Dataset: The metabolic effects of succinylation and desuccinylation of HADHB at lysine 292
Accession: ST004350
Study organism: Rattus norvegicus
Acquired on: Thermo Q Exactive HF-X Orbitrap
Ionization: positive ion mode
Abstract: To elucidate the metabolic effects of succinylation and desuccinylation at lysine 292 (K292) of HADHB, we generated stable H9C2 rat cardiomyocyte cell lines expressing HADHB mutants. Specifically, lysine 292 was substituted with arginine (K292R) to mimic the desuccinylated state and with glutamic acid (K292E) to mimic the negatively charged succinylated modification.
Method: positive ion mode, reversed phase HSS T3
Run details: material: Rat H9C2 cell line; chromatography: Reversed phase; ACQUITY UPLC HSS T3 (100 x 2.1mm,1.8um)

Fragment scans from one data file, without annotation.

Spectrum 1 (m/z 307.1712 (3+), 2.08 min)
{(70.0657, 31), (72.0813, 10), (74.0604, 4), (76.0220, 38), (76.0398, 16), (84.0453, 100), (84.0817, 17), (86.0969, 6), (98.0602, 7), (102.0551, 5), (110.0721, 5), (116.0163, 7), (116.0713, 11), (120.0814, 16), (129.1017, 17), (130.0501, 76), (131.0441, 8), (136.0622, 6), (140.0170, 4), (142.0323, 5), (143.0809, 4), (144.0117, 6), (162.0226, 30), (177.0321, 22), (179.0492, 33), (185.0387, 4), (199.0709, 3), (211.0198, 4), (226.1557, 4), (231.0413, 28), (233.0601, 10), (235.0202, 14), (243.0444, 7), (254.1619, 5), (257.0749, 7), (355.0763, 7)}

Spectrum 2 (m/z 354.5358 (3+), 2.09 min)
{(74.0066, 10), (84.0445, 15), (84.0809, 34), (86.0972, 13), (91.0580, 75), (110.0721, 21), (112.0866, 4), (115.0870, 36), (116.0713, 7), (120.0815, 6), (122.0101, 27), (129.1019, 28), (130.0503, 35), (136.0622, 10), (143.0818, 11), (177.0324, 28), (181.0963, 5), (185.1043, 8), (195.1116, 10), (208.0087, 9), (210.6388, 7), (212.1400, 5), (225.0353, 11), (226.1546, 9), (247.1103, 29), (254.1601, 17), (267.0012, 6), (268.8892, 5), (268.9789, 14), (285.0103, 100), (323.2077, 7), (330.8446, 22), (348.8546, 6), (351.2167, 4), (420.2584, 6), (673.4061, 6)}

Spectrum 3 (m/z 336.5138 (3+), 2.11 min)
{(70.0658, 68), (72.0815, 31), (84.0446, 24), (84.0810, 100), (86.0972, 22), (89.0598, 5), (91.0551, 4), (102.0552, 9), (110.0721, 10), (112.0879, 9), (115.0871, 10), (119.0485, 7), (120.0818, 28), (129.1020, 40), (130.0502, 12), (130.0869, 4), (136.0622, 22), (136.0758, 42), (141.1014, 6), (155.0811, 4), (156.0769, 4), (169.0965, 4), (177.1028, 19), (218.0315, 4), (251.1115, 7), (254.0939, 6), (255.1450, 7), (269.1254, 10), (272.8855, 5), (283.1394, 5), (290.8475, 5), (300.1657, 6), (345.2249, 6), (402.7792, 6), (456.2586, 4), (474.2693, 13)}

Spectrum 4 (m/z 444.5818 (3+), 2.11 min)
{(97.0290, 6), (101.0717, 4), (102.0551, 4), (110.0718, 5), (112.0866, 2), (115.0869, 3), (119.0499, 4), (120.0813, 6), (129.1019, 14), (130.0500, 10), (136.0622, 8), (136.0758, 26), (147.0442, 2), (147.0767, 9), (149.0453, 12), (152.0574, 100), (153.0621, 5), (157.0971, 2), (167.0564, 14), (171.1131, 5), (183.1486, 8), (185.0934, 3), (199.1072, 3), (207.1131, 4), (211.1451, 5), (225.0424, 9), (312.1946, 2), (324.9853, 6), (341.0220, 4), (342.9979, 4), (343.1957, 2), (359.0244, 35), (362.5490, 2), (402.7792, 2), (405.5617, 2), (534.8152, 2)}

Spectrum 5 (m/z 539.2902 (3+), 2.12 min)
{(115.0869, 41), (120.0660, 100), (129.1022, 29), (136.0623, 34), (138.0551, 10), (159.1138, 9), (166.0495, 26), (166.0623, 7), (172.1081, 8), (183.0771, 38), (198.0887, 10), (198.1246, 14), (200.1034, 38), (207.1259, 12), (208.1086, 7), (209.0918, 11), (226.1194, 76), (235.1179, 59), (237.1354, 9), (295.1377, 25), (297.1583, 22), (299.0634, 8), (300.0597, 13), (301.0553, 14), (313.1502, 9), (330.8445, 20), (334.1901, 12), (337.1478, 10), (425.2505, 9), (443.7477, 15), (462.2467, 16), (590.8154, 12), (591.3090, 10), (886.4734, 17), (887.4938, 7), (1180.5984, 7)}

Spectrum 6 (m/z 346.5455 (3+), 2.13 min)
{(72.0814, 33), (83.0607, 36), (84.0446, 100), (84.0810, 95), (86.0972, 49), (98.9840, 16), (101.0717, 23), (104.0529, 15), (110.0710, 25), (115.0872, 19), (116.0700, 14), (120.0814, 41), (126.0549, 42), (127.0862, 24), (129.1020, 95), (130.0503, 15), (136.0622, 30), (141.1018, 26), (169.0968, 25), (170.0923, 17), (171.0760, 18), (181.0596, 14), (203.1494, 36), (226.1557, 14), (237.1353, 14), (263.9006, 62), (264.9060, 16), (267.8857, 26), (281.9115, 86), (301.0273, 13), (322.9150, 66), (340.5425, 16), (383.2563, 17), (411.7702, 29), (412.2722, 14), (484.3261, 41)}

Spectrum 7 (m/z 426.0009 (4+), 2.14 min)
{(120.0801, 9), (122.0708, 6), (129.0656, 6), (129.1021, 100), (130.0487, 6), (136.0622, 17), (136.0758, 9), (141.1033, 9), (155.0811, 7), (155.1184, 12), (169.0966, 12), (169.1346, 16), (182.1289, 9), (195.1147, 5), (200.1032, 6), (200.1394, 15), (200.9326, 17), (216.9881, 5), (217.0190, 6), (226.1558, 11), (228.1330, 13), (228.1700, 7), (253.1660, 6), (256.1631, 7), (297.1571, 9), (301.0441, 6), (327.1991, 8), (330.8455, 25), (347.0223, 8), (348.8547, 8), (368.1944, 6), (371.2393, 5), (396.2643, 11), (402.7814, 16), (414.2655, 6), (420.7862, 7)}

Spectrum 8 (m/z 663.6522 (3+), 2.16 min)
{(138.0551, 24), (141.0655, 33), (141.1015, 16), (143.0815, 25), (152.0557, 18), (155.0811, 21), (159.0772, 40), (187.0718, 29), (195.1118, 24), (198.1246, 22), (209.0919, 32), (213.1220, 26), (216.7344, 25), (226.1192, 100), (227.1044, 21), (231.0986, 19), (239.1514, 17), (240.1350, 48), (258.1063, 30), (270.1051, 26), (276.1571, 60), (284.1241, 20), (297.1571, 35), (301.0217, 22), (301.0554, 16), (375.2257, 18), (428.0320, 30), (437.1491, 36), (466.8279, 18), (526.2625, 19), (566.1913, 22), (742.3487, 23), (760.3435, 43), (862.4091, 20), (933.4231, 23), (1691.6644, 20)}

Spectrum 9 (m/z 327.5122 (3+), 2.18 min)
{(70.0657, 10), (72.0814, 3), (84.0817, 3), (86.0970, 2), (98.9841, 100), (110.0722, 2), (129.1020, 3), (174.9920, 12)}

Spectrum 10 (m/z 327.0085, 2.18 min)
{(70.0658, 16), (72.0814, 4), (84.0452, 3), (84.0818, 5), (86.0970, 3), (98.9851, 100), (110.0719, 3), (129.1018, 3), (174.9915, 5), (213.1244, 2)}

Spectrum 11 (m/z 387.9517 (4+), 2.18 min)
{(110.0721, 11), (116.0714, 4), (120.0815, 7), (129.1016, 56), (130.0503, 7), (130.0869, 5), (131.0833, 4), (136.0619, 100), (137.0661, 6), (141.1032, 5), (144.1011, 4), (148.0620, 6), (161.1279, 4), (164.0561, 22), (169.0966, 4), (175.1187, 4), (177.0653, 8), (178.0737, 11), (183.1490, 4), (216.7926, 4), (226.1558, 6), (248.0807, 11), (301.0273, 8), (316.4238, 8), (325.4273, 6), (325.9321, 5), (384.7672, 14), (401.7745, 3), (402.7778, 61), (419.7780, 9), (420.7842, 25), (426.7798, 4), (438.7824, 4), (440.7923, 7), (444.7831, 5), (456.7822, 4)}

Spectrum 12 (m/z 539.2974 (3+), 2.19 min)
{(115.0870, 22), (120.0663, 45), (120.0813, 56), (129.1017, 100), (130.0869, 31), (136.0622, 70), (136.0758, 33), (144.1030, 14), (147.1130, 45), (149.0456, 12), (161.1301, 11), (167.0568, 11), (187.1075, 11), (192.0956, 19), (200.1032, 12), (201.0699, 25), (218.0972, 10), (226.1193, 33), (229.0643, 14), (234.1263, 14), (235.1177, 29), (246.0906, 71), (276.1718, 16), (294.1817, 58), (299.0634, 12), (300.0597, 29), (301.0609, 39), (302.0606, 39), (330.8439, 73), (334.1836, 13), (348.8546, 16), (391.1986, 12), (408.2227, 16), (408.8609, 15), (591.3090, 11), (702.1727, 10)}

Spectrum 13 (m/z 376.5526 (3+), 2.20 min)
{(83.0612, 16), (84.0452, 38), (84.0816, 100), (86.0969, 87), (87.0561, 10), (100.0766, 35), (101.0717, 16), (102.0547, 10), (110.0609, 13), (110.0721, 56), (120.0809, 9), (127.0863, 36), (129.0656, 7), (129.1017, 100), (130.0868, 21), (136.0622, 18), (136.0758, 14), (141.0649, 10), (141.1035, 9), (145.0977, 20), (147.1128, 21), (155.0805, 18), (156.0765, 81), (168.0767, 7), (169.0612, 11), (173.0910, 10), (213.1245, 9), (226.1556, 28), (255.1437, 13), (296.1369, 8), (301.1170, 7), (367.1712, 12), (431.2632, 9), (480.2555, 9), (560.3077, 8), (673.3918, 11)}

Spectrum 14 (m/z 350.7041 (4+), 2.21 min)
{(98.0602, 17), (102.0551, 12), (104.0528, 44), (104.9924, 11), (110.0719, 14), (116.0714, 8), (120.0815, 9), (129.1017, 100), (130.0503, 8), (130.0869, 5), (130.1060, 7), (136.0622, 26), (136.0758, 7), (142.0273, 5), (143.1183, 9), (146.0634, 26), (155.0811, 10), (173.0916, 6), (174.0588, 8), (183.0772, 5), (186.9976, 8), (189.1238, 5), (192.0956, 6), (199.1064, 14), (222.1605, 6), (226.1558, 6), (227.1044, 8), (240.1350, 9), (257.1961, 10), (267.8839, 16), (274.9784, 5), (301.0497, 5), (333.1172, 5), (419.7780, 6), (464.3022, 14), (464.7988, 6)}

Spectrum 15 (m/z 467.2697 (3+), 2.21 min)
{(98.0603, 27), (102.0553, 33), (104.0530, 59), (110.0723, 31), (120.0816, 24), (121.0836, 10), (129.1019, 100), (130.0662, 13), (135.0979, 11), (136.0622, 30), (136.0758, 13), (143.1183, 14), (146.0636, 48), (155.0811, 10), (173.0916, 17), (174.0584, 21), (192.0413, 10), (199.1072, 14), (201.0884, 34), (220.0044, 11), (227.1007, 16), (240.1350, 12), (257.1961, 18), (276.0733, 14), (277.0262, 16), (278.0339, 23), (279.0417, 16), (280.0452, 16), (281.0541, 15), (296.0111, 14), (330.8438, 26), (402.7792, 13), (450.1071, 20), (464.3070, 24), (464.8096, 10), (467.2720, 16)}

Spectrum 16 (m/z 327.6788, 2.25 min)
{(136.0622, 6), (150.0588, 8), (153.0691, 4), (169.1320, 2), (174.9922, 100), (175.1186, 6), (175.9952, 2), (176.9895, 11), (183.1490, 4), (214.1275, 3), (224.0314, 3), (224.0530, 3), (225.7984, 4), (233.0348, 7), (241.6562, 2), (251.0016, 13), (251.0475, 3), (252.9974, 3), (260.1662, 3), (262.8217, 3), (267.8839, 3), (274.1618, 7), (274.6654, 2), (282.6746, 2), (293.1615, 3), (324.1956, 3)}

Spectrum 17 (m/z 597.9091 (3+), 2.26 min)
{(129.1034, 10), (136.0623, 46), (155.0811, 4), (188.0701, 11), (218.4884, 3), (227.1007, 5), (251.3125, 3), (312.8352, 9), (313.8414, 7), (329.8390, 4), (330.8444, 100), (345.8939, 4), (347.8496, 6), (348.8554, 13), (378.8962, 4), (396.8578, 3), (407.8509, 50), (422.8699, 20), (423.8607, 9), (425.8629, 19), (443.8682, 6), (484.6352, 3), (753.5029, 3), (1695.7050, 4)}

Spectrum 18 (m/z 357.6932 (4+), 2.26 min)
{(102.0550, 30), (110.0721, 18), (112.0879, 13), (120.0815, 12), (129.1017, 64), (130.0503, 12), (130.0659, 29), (132.0815, 40), (132.1023, 42), (136.0620, 89), (143.1183, 12), (155.0809, 68), (164.0567, 17), (170.9137, 31), (177.0653, 14), (178.0737, 13), (179.0346, 23), (188.9248, 25), (196.0602, 12), (197.1284, 15), (248.0765, 15), (254.1631, 23), (268.1665, 15), (287.0088, 49), (295.9777, 100), (311.9686, 62), (339.9688, 52), (383.2063, 27), (384.7670, 11), (402.7782, 67), (419.7779, 12), (420.7841, 22), (426.2502, 15), (454.2403, 21), (555.2874, 18), (583.2878, 18)}

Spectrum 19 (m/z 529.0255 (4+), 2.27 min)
{(155.0810, 40), (157.0971, 25), (170.0448, 30), (183.1493, 100), (184.1080, 34), (185.0912, 39), (187.0728, 50), (187.1428, 40), (191.0822, 30), (195.0761, 43), (195.1120, 53), (199.0710, 48), (205.0966, 43), (208.1084, 54), (209.0918, 87), (211.1452, 45), (212.1039, 49), (216.1333, 34), (217.0801, 69), (226.1188, 86), (240.0996, 41), (240.1349, 78), (243.1443, 56), (258.1063, 33), (274.1043, 27), (280.8974, 26), (296.9538, 26), (308.1588, 36), (313.1862, 59), (323.1697, 47), (325.1872, 34), (424.2148, 38), (436.2582, 35), (442.2264, 29), (453.2831, 49), (656.3654, 26)}

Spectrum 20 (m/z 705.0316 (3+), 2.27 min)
{(159.0772, 22), (183.1484, 100), (184.1080, 35), (185.0935, 27), (187.0718, 40), (187.1460, 21), (191.0822, 28), (195.0767, 35), (195.1118, 38), (198.1246, 23), (205.0962, 29), (208.1087, 48), (209.0909, 86), (211.1452, 37), (212.1036, 31), (216.1362, 51), (217.0808, 39), (217.4005, 21), (222.1250, 39), (226.1181, 77), (240.0991, 40), (240.1343, 63), (241.0806, 22), (243.1431, 38), (258.1108, 37), (266.1509, 33), (301.0385, 30), (308.1601, 43), (313.1859, 56), (323.1704, 26), (325.1880, 27), (378.8962, 27), (424.2169, 33), (442.2264, 23), (656.3655, 22), (830.8924, 29)}

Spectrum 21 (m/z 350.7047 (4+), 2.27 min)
{(98.0604, 13), (101.0717, 5), (102.0552, 11), (104.0529, 39), (104.9924, 8), (110.0712, 14), (116.0714, 8), (120.0815, 11), (127.0865, 5), (129.1019, 100), (130.0504, 16), (130.1060, 5), (136.0622, 25), (136.0741, 5), (141.1014, 5), (143.1183, 8), (146.0633, 24), (147.0767, 5), (147.1131, 5), (154.0414, 8), (155.0811, 9), (169.0966, 6), (173.0916, 5), (174.0588, 7), (183.0772, 6), (186.9949, 6), (187.1077, 19), (195.1118, 5), (199.1069, 13), (201.1220, 6), (226.1558, 10), (227.1044, 8), (240.1350, 6), (257.1961, 7), (267.8839, 10), (464.3057, 12)}

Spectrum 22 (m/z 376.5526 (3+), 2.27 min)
{(83.0607, 8), (84.0446, 29), (84.0810, 100), (86.0971, 76), (87.0552, 7), (88.0400, 9), (100.0758, 15), (101.0717, 7), (102.0555, 18), (110.0597, 8), (110.0721, 27), (115.0869, 11), (116.0700, 10), (120.0660, 9), (120.0814, 15), (127.0866, 24), (129.1021, 98), (130.0503, 12), (130.0869, 16), (130.1060, 8), (136.0622, 21), (136.0758, 13), (141.1014, 6), (145.0960, 13), (147.1131, 12), (155.0811, 10), (156.0770, 22), (173.0916, 7), (178.0508, 9), (179.0342, 8), (196.0611, 14), (213.1219, 12), (226.1563, 17), (245.0756, 6), (316.1038, 6), (402.7792, 7)}

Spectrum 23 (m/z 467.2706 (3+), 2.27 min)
{(98.0602, 17), (102.0552, 25), (104.0532, 46), (110.0718, 41), (115.0869, 10), (116.0714, 8), (120.0816, 24), (129.1017, 100), (130.0503, 10), (136.0622, 37), (136.0758, 13), (143.1183, 10), (146.0633, 49), (148.0601, 8), (155.0811, 12), (160.0422, 11), (173.0916, 18), (174.0588, 15), (183.0746, 10), (195.1118, 10), (199.1072, 11), (201.0883, 18), (212.1400, 10), (219.0233, 9), (227.1044, 14), (237.1354, 11), (257.1961, 12), (330.8434, 36), (348.8546, 8), (402.7705, 9), (419.7780, 8), (423.7483, 8), (431.7636, 13), (464.3044, 17), (888.5165, 10), (927.6030, 9)}

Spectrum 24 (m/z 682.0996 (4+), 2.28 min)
{(187.0718, 40), (187.1432, 39), (195.0767, 56), (195.1115, 100), (203.1023, 32), (211.1452, 31), (212.1036, 52), (213.0886, 42), (213.1253, 33), (216.1328, 45), (216.7379, 34), (226.1193, 33), (230.1137, 41), (231.0986, 43), (240.0991, 61), (240.1348, 95), (241.0846, 47), (258.1108, 56), (266.1462, 26), (301.0330, 50), (313.1860, 57), (323.1704, 34), (324.1581, 31), (355.1572, 26), (424.2264, 34), (442.2264, 43), (466.8387, 27), (471.7388, 38), (514.2633, 29), (525.2660, 26), (571.3168, 31), (571.8156, 26), (585.3044, 32), (586.3090, 26), (845.4272, 40), (941.4650, 25)}

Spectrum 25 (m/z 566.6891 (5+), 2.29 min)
{(195.0774, 44), (195.1118, 84), (199.0714, 42), (205.0967, 37), (208.1085, 27), (212.1040, 40), (213.0853, 39), (216.1330, 41), (217.0811, 65), (222.1248, 39), (230.1137, 40), (231.0984, 45), (240.0990, 52), (240.1350, 100), (241.0796, 29), (258.1063, 40), (258.1419, 30), (313.1863, 64), (368.1980, 29), (424.2177, 41), (442.2309, 42), (471.2342, 35), (471.7374, 39), (480.2484, 76), (480.7424, 32), (520.2610, 28), (528.7716, 32), (543.2828, 26), (571.3162, 34), (585.3071, 32), (601.2982, 27), (717.3339, 42), (813.3856, 27), (831.3842, 28), (845.4296, 60), (846.4376, 30)}

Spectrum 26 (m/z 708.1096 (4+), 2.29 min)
{(195.0772, 49), (195.1117, 65), (203.1018, 25), (205.0959, 36), (208.1083, 29), (211.1450, 24), (212.1036, 47), (212.1386, 22), (213.0883, 38), (216.1360, 46), (217.0802, 40), (222.1248, 36), (226.1190, 30), (230.1136, 40), (231.0980, 52), (240.0990, 55), (240.1350, 100), (241.0795, 26), (258.1107, 49), (258.1464, 26), (308.1591, 25), (313.1859, 55), (323.1703, 23), (368.1985, 24), (424.2199, 37), (442.2303, 42), (471.7354, 28), (514.2635, 25), (543.2783, 21), (571.3181, 28), (619.3065, 25), (656.3683, 26), (717.3363, 31), (830.8958, 40), (831.4087, 47), (845.4321, 37)}

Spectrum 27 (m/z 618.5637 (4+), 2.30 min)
{(183.1486, 31), (185.0908, 21), (187.0718, 20), (195.0766, 47), (195.1118, 23), (205.0962, 20), (208.1087, 26), (212.1031, 38), (216.1354, 32), (217.0808, 21), (222.1249, 35), (226.1193, 23), (230.1137, 81), (240.0984, 30), (240.1348, 78), (241.0806, 21), (258.1108, 26), (258.1464, 23), (313.1859, 24), (327.1674, 20), (341.1647, 68), (341.6653, 26), (349.6745, 17), (359.1568, 21), (368.1945, 18), (392.2223, 19), (424.2169, 22), (442.2264, 19), (452.2160, 19), (558.9152, 17), (583.2879, 25), (584.2721, 15), (601.2961, 100), (602.2957, 23), (785.3884, 16), (831.4069, 16)}

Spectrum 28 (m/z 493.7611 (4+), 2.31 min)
{(136.0622, 43), (136.0759, 49), (141.1033, 21), (147.1131, 30), (154.0414, 21), (155.0811, 100), (167.1171, 28), (169.1344, 37), (181.0963, 20), (183.0777, 82), (195.0767, 22), (195.1118, 46), (197.1285, 39), (199.0710, 32), (202.0807, 39), (209.0919, 27), (213.0852, 24), (216.0987, 50), (216.1328, 34), (217.0806, 52), (226.1193, 30), (241.0812, 78), (259.0929, 42), (260.1978, 21), (268.1666, 38), (294.8446, 21), (312.1177, 47), (312.7045, 23), (313.1145, 34), (365.2168, 30), (441.1601, 21), (471.7387, 21), (480.2444, 22), (527.3528, 29), (624.4050, 72), (803.4139, 20)}

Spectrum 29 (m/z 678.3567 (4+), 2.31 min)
{(195.1118, 12), (198.1246, 26), (200.1033, 44), (207.1228, 15), (208.1087, 14), (209.0919, 9), (216.0987, 15), (226.1188, 90), (227.1228, 10), (228.0959, 11), (230.1137, 11), (235.1181, 64), (237.1354, 22), (254.1592, 22), (294.1556, 9), (295.1384, 25), (297.1573, 30), (313.1503, 14), (334.1902, 12), (337.1478, 11), (394.2062, 13), (425.2506, 16), (443.7478, 10), (462.2491, 19), (476.3033, 10), (512.2785, 10), (599.8279, 9), (609.3387, 9), (626.3693, 100), (627.3625, 27), (737.3799, 10), (754.4141, 14), (855.4642, 15), (856.4589, 11), (886.4731, 24), (887.4941, 13)}

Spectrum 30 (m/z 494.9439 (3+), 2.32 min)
{(106.0500, 65), (110.0721, 14), (120.0815, 13), (126.0547, 10), (129.0654, 14), (129.1017, 100), (130.0501, 38), (130.0868, 18), (136.0622, 12), (136.0758, 12), (147.1127, 17), (155.0808, 61), (169.1339, 23), (171.0777, 9), (183.0767, 39), (195.0767, 12), (195.1142, 20), (197.1273, 21), (199.0707, 28), (202.0835, 26), (209.0918, 11), (213.0885, 12), (216.0988, 25), (217.0799, 26), (226.1192, 10), (241.0801, 45), (259.0916, 20), (268.1653, 24), (284.1240, 10), (312.1172, 22), (313.1126, 15), (365.2141, 16), (441.1600, 10), (527.3550, 15), (624.4047, 21), (625.4090, 9)}

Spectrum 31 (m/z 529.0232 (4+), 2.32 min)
{(154.0415, 62), (155.0811, 55), (169.1344, 34), (181.1329, 37), (183.1491, 99), (185.0935, 47), (187.0718, 42), (187.1432, 45), (191.0822, 47), (195.0767, 41), (195.1118, 53), (199.0710, 67), (199.1072, 52), (200.9323, 89), (208.1087, 77), (209.0919, 83), (211.1452, 53), (212.1036, 57), (213.0886, 41), (213.1453, 34), (216.1328, 40), (217.0808, 61), (222.1250, 34), (226.1193, 84), (240.0991, 50), (240.1350, 55), (243.1431, 38), (250.0938, 59), (258.1063, 41), (280.8974, 96), (296.9538, 100), (301.0217, 49), (308.1601, 50), (313.1859, 52), (316.1883, 59), (323.1704, 49)}

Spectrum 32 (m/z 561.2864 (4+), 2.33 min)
{(155.0811, 16), (157.0971, 21), (164.0567, 18), (170.0448, 17), (178.0712, 19), (183.1491, 22), (185.0935, 18), (187.0718, 26), (191.0822, 17), (195.1147, 26), (208.1087, 21), (212.1036, 21), (216.1328, 20), (217.0808, 23), (222.1244, 49), (240.1350, 100), (258.1108, 20), (258.1464, 27), (287.9566, 32), (301.0385, 20), (313.1859, 25), (330.8445, 69), (337.1478, 17), (351.1674, 16), (354.1748, 23), (366.9160, 24), (367.9291, 25), (372.1856, 32), (401.9900, 64), (407.8511, 21), (442.2264, 17), (446.8839, 56), (447.8908, 22), (451.2369, 21), (464.8957, 20), (481.9549, 63)}

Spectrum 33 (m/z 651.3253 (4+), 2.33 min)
{(183.1491, 20), (185.0908, 37), (187.0718, 17), (195.0767, 38), (195.1118, 23), (205.0962, 18), (212.1036, 25), (213.0886, 24), (216.1362, 21), (217.0808, 25), (222.1250, 18), (225.0427, 34), (226.1193, 29), (239.0958, 19), (240.0991, 34), (240.1340, 61), (241.0806, 23), (258.1064, 35), (258.1420, 21), (284.1241, 16), (313.1859, 19), (323.1330, 25), (323.1704, 17), (326.1723, 18), (341.0222, 17), (341.1439, 19), (355.0710, 17), (359.0255, 100), (424.2170, 20), (598.2854, 19), (694.3097, 21), (712.3293, 66), (713.3298, 24), (730.3373, 32), (730.6977, 24), (731.3554, 24)}

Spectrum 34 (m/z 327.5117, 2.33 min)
{(70.0658, 9), (72.0813, 4), (84.0453, 3), (84.0809, 5), (86.0970, 3), (98.9851, 100), (110.0720, 3), (122.0706, 2), (129.1017, 3), (174.9915, 6)}

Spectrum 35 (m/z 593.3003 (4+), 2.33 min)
{(167.0569, 8), (167.0824, 10), (183.1491, 8), (185.0908, 8), (187.0718, 9), (212.1036, 13), (216.1328, 10), (217.0808, 8), (221.0838, 14), (239.0958, 24), (240.0991, 17), (240.1350, 13), (268.9793, 13), (281.6317, 17), (282.1295, 10), (285.0105, 100), (286.0099, 13), (290.6400, 16), (291.1406, 9), (299.0639, 32), (301.0273, 11), (323.1704, 8), (332.6934, 15), (341.6992, 9), (344.9773, 11), (355.0720, 68), (356.0714, 12), (378.8962, 23), (379.8958, 10), (418.9944, 12), (468.7612, 16), (483.2182, 8), (492.7531, 15), (509.7611, 15), (550.9724, 12), (593.3053, 12)}

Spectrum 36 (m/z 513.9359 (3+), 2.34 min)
{(110.0721, 89), (117.0657, 10), (120.0815, 55), (127.0497, 10), (129.1018, 100), (130.0502, 21), (130.0869, 34), (136.0622, 10), (141.1015, 29), (145.0600, 13), (147.1131, 33), (157.0970, 15), (167.0805, 14), (167.0939, 8), (169.0964, 22), (172.0711, 12), (176.1180, 17), (181.0596, 19), (185.0932, 21), (195.0886, 20), (199.0711, 15), (200.1387, 10), (207.1120, 9), (238.0829, 8), (259.1030, 13), (294.1827, 23), (308.1719, 14), (314.1519, 8), (381.2112, 12), (430.7998, 9), (454.8109, 15), (478.2624, 53), (479.2639, 11), (549.2918, 10), (646.3555, 25), (647.3629, 9)}

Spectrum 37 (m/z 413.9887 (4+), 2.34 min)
{(116.0700, 10), (120.0801, 12), (127.0865, 11), (129.1020, 100), (130.0503, 16), (130.0854, 24), (136.0622, 42), (136.0758, 17), (143.1183, 15), (147.1128, 25), (155.0809, 20), (156.0769, 13), (157.1330, 10), (162.0407, 14), (163.0440, 10), (169.1347, 20), (171.1138, 15), (181.0963, 10), (183.1490, 10), (188.0695, 27), (192.0956, 14), (193.1029, 9), (195.1118, 11), (197.1285, 15), (212.1036, 13), (260.1978, 12), (266.1508, 9), (268.1665, 14), (282.1041, 15), (301.0273, 9), (302.8691, 11), (308.1601, 13), (325.1880, 12), (331.2324, 12), (344.9769, 60), (380.1821, 9)}

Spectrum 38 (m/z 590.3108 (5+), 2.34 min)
{(203.1023, 67), (213.0853, 81), (230.1137, 61), (230.1512, 35), (231.0986, 36), (240.1351, 100), (256.1280, 29), (258.1108, 42), (258.1420, 29), (264.3516, 33), (276.1177, 42), (301.0330, 47), (327.2055, 33), (400.8770, 41), (420.6844, 32), (421.3706, 35), (501.2813, 36), (571.2729, 30), (690.9635, 60), (716.3664, 32), (724.8596, 44), (769.3812, 53), (783.3604, 41), (788.9210, 39), (806.1591, 35), (888.4599, 70), (1696.8302, 37)}

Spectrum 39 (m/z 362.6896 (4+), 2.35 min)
{(102.0551, 5), (110.0720, 12), (112.0866, 3), (115.0869, 3), (116.0714, 4), (120.0815, 6), (127.0865, 5), (129.1019, 100), (130.0503, 15), (130.1060, 6), (136.0622, 8), (136.0758, 4), (141.0655, 3), (154.0409, 14), (155.0809, 7), (159.0772, 5), (175.1189, 16), (177.0324, 3), (181.0597, 4), (199.0710, 4), (200.0484, 9), (231.0420, 5), (235.0210, 3), (251.0475, 4), (257.0766, 4), (274.1880, 8), (284.1240, 3), (300.0039, 4), (359.8445, 3), (402.2855, 6), (467.2287, 3), (490.7395, 4), (515.3666, 4), (539.2625, 7), (836.4218, 3), (980.4692, 5)}

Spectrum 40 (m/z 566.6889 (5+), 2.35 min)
{(195.0764, 46), (195.1110, 64), (199.0713, 46), (203.1022, 29), (205.0993, 26), (208.1087, 33), (212.1036, 33), (212.1401, 34), (213.0887, 51), (213.1220, 27), (216.1354, 51), (217.0801, 53), (222.1244, 39), (226.1193, 30), (230.1133, 46), (231.0971, 50), (240.0988, 49), (240.1342, 100), (241.0806, 31), (248.1229, 45), (258.1108, 44), (299.1370, 40), (313.1855, 49), (323.1704, 27), (327.1674, 27), (393.9207, 31), (424.2145, 38), (442.2289, 48), (471.2332, 30), (471.7278, 27), (480.2467, 80), (520.2620, 31), (716.3663, 29), (717.3546, 52), (813.3821, 27), (845.4241, 58)}
